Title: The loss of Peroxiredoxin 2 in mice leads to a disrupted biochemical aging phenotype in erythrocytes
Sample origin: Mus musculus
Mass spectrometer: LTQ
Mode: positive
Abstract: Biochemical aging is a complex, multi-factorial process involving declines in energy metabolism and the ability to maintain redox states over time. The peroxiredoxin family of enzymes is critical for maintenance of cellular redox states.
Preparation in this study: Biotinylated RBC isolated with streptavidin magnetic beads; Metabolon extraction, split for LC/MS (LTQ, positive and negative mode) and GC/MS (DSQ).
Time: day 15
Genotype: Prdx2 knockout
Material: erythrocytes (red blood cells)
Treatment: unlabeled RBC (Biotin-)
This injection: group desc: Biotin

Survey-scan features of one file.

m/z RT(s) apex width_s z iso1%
907.2 287 1.4e5 10 - -
661.1 287 1.4e5 2 - -
922.6 287 1.1e5 5 1 57
996.2 287 1.0e5 3 - -
875.1 287 1.0e5 9 - -
659.7 287 9.4e4 2 - -
849.4 287 8.7e4 4 - -
682.1 288 5.8e5 2 1 45
868.5 288 5.0e5 4 1 54
673.5 288 4.4e5 2 - -
571.7 288 3.8e5 2 - -
824.8 288 2.5e5 2 - -
836.9 288 2.0e5 4 - -
670.1 288 1.7e5 3 1 28
848.6 288 1.7e5 4 1 84
679.1 288 1.6e5 2 - -
675.5 288 1.4e5 2 - -
929.5 288 1.4e5 2 - -
939.4 288 1.2e5 3 - -
663.1 288 1.2e5 1 - -
835.8 288 1.1e5 2 - -
864.4 288 1.1e5 3 - -
950.3 288 8.5e4 4 - -
561.3 288 8.4e4 2 - -
568.8 288 8.3e4 2 - -
579.1 288 4.1e5 2 - -
682.5 288 3.8e5 2 1 70
691.1 288 3.3e5 2 1 64
870.2 288 3.3e5 4 1 39
859.3 288 2.3e5 2 1 47
573.2 288 1.6e5 2 - -
837.3 288 1.5e5 5 - -
244.1 288 1.2e5 2 - -
680.4 288 1.1e5 3 1 47
897.1 288 9.1e4 3 - -
616.3 289 1.2e6 2 1 36
699.7 289 5.3e5 3 1 55
586.9 289 4.5e5 2 - -
870.6 289 3.3e5 3 1 39
881.2 289 2.2e5 2 - -
